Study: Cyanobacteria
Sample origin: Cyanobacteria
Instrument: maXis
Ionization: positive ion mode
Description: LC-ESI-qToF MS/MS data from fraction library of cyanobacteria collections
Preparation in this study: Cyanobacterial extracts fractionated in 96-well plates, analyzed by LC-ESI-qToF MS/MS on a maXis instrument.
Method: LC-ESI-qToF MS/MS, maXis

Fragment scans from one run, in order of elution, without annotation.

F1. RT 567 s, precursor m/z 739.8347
Peak m/z	RelativeIntensity
226.9476	100.0
405.2219	73.6
736.4783	67.0
672.4628	58.2
603.3447	53.8
723.4713	51.6
296.8761	49.4
381.3107	49.4
426.2254	48.3
488.8562	47.2
700.7805	47.2
128.9478	45.0
460.3709	45.0
468.8026	43.9
725.4877	42.9
294.9352	41.7
522.5947	40.7
616.1734	40.7
265.9520	39.5
361.2870	39.5
409.1266	39.5
425.3344	39.5

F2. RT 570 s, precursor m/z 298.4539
Peak m/z	RelativeIntensity
256.2622	100.0
257.2649	32.0
218.9042	6.2
214.8342	5.9
183.1369	5.7
214.9129	5.7
257.3074	5.6
116.1114	5.5
204.0936	5.5
112.1092	5.1
183.1908	5.0
258.2714	4.7
184.8832	4.5
258.2592	4.5

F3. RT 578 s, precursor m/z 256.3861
Peak m/z	RelativeIntensity
187.9641	100.0
237.1881	87.3
223.1313	79.4
254.8620	77.8
120.9879	73.0
139.0693	73.0
160.8126	71.5
244.0332	65.1
205.1154	63.5
241.7694	63.5
207.0778	61.9
213.0386	61.9
231.0470	61.9
254.1447	61.9
187.0486	55.6

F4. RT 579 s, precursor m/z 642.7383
Peak m/z	RelativeIntensity
288.9160	100.0
226.9790	77.8
391.3221	76.5
226.9504	71.6
174.9347	65.4
545.2787	59.2
454.0102	58.0
640.9619	58.0
421.2282	56.8
611.9229	56.8
616.0200	56.8
639.3961	55.5
640.4301	55.5
320.8747	54.3
508.8716	54.3
441.8987	51.8
624.4879	51.8
158.9659	50.6
232.9533	50.6
284.2593	48.1
440.8118	48.1
442.1162	48.1

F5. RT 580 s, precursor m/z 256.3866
Peak m/z	RelativeIntensity
109.0979	100.0
205.1179	91.8
208.0636	85.2
186.1812	83.6
241.8619	80.3
246.2104	73.7
254.1633	73.7
164.9593	68.8
220.2130	67.2
193.1439	65.5
129.0583	62.3
158.9556	60.6
241.0518	60.6
135.0139	59.0
200.1190	59.0
201.1788	59.0

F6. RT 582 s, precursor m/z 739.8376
Peak m/z	RelativeIntensity
737.4669	100.0
605.3597	68.0
391.2036	65.9
226.9553	62.9
510.8169	56.7
239.1806	55.7
736.5143	55.7
295.1539	53.6
259.0979	48.4
396.7569	48.4
385.2409	47.4
362.9262	46.4
734.7724	46.4
646.8372	45.4
347.1987	44.3
292.9259	43.3
708.6079	43.3
397.8158	42.3
660.8593	42.3
696.6092	42.3
339.2805	41.2
420.8444	40.2

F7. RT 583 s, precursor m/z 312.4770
Peak m/z	RelativeIntensity
310.1731	100.0
271.2741	84.5
293.2975	72.4
258.1510	68.9
271.1038	68.9
294.2729	68.9
310.0154	68.9
288.1069	65.5
170.1493	63.8
240.2621	63.8
158.0041	60.3
158.9811	60.3
310.3113	50.0

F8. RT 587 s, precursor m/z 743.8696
Peak m/z	RelativeIntensity
741.4899	100.0
200.9486	16.4
226.9512	16.4
430.9060	14.4
740.4683	13.3
404.9104	12.8
277.2115	12.4
605.3638	11.5
255.1702	11.3
536.8779	11.3
659.2181	11.3
191.0262	10.8
472.9024	10.8
630.3582	10.8
729.2058	10.8
353.0476	10.4
431.2596	10.4
652.5223	10.2
670.4332	10.2
145.0836	10.0
152.0705	10.0
741.3617	10.0

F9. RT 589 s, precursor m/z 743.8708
Peak m/z	RelativeIntensity
741.4917	100.0
605.3651	47.4
505.3094	31.4

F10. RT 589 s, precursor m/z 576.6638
Peak m/z	RelativeIntensity
574.3980	100.0
438.3561	52.5
352.8416	50.5
508.1303	48.5
510.3575	48.5
565.3762	47.5
236.2290	45.4
573.9028	44.4
513.3646	43.4
573.3310	43.4
133.0845	42.4
356.7920	40.4
390.6840	40.4
440.8528	40.4
574.5275	40.4
438.8789	39.4
295.1021	38.4
362.8460	38.4
534.8275	37.4
556.4719	37.4
225.0701	36.4
362.9180	36.4

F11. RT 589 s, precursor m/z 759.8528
Peak m/z	RelativeIntensity
757.4788	100.0
226.9475	95.2
280.8940	81.7
757.5444	73.2
520.1811	72.0
319.0092	59.8
757.0568	59.8
200.9502	57.3
418.8582	57.3
669.2633	54.9
158.9605	52.4
385.1700	51.2
160.9739	50.0
318.9452	48.8
601.3753	48.8
647.4131	48.8
756.5333	48.8
717.4372	47.6
492.8755	46.4
615.5103	46.4
688.8259	46.4
472.9205	45.1

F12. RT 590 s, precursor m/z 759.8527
Peak m/z	RelativeIntensity
226.9448	100.0
756.5380	98.6
757.5413	87.7
288.2076	80.9
522.5943	76.7
133.0811	74.0
306.8835	65.8
481.5489	65.8
321.6730	64.4
556.8561	54.8
622.8232	54.8
688.0063	54.8
691.4768	54.8
757.6099	54.8
473.9077	53.4
757.0350	53.4
494.5512	52.1
159.9682	50.7
628.0731	50.7
648.8721	50.7
757.4619	50.7
429.3563	49.3
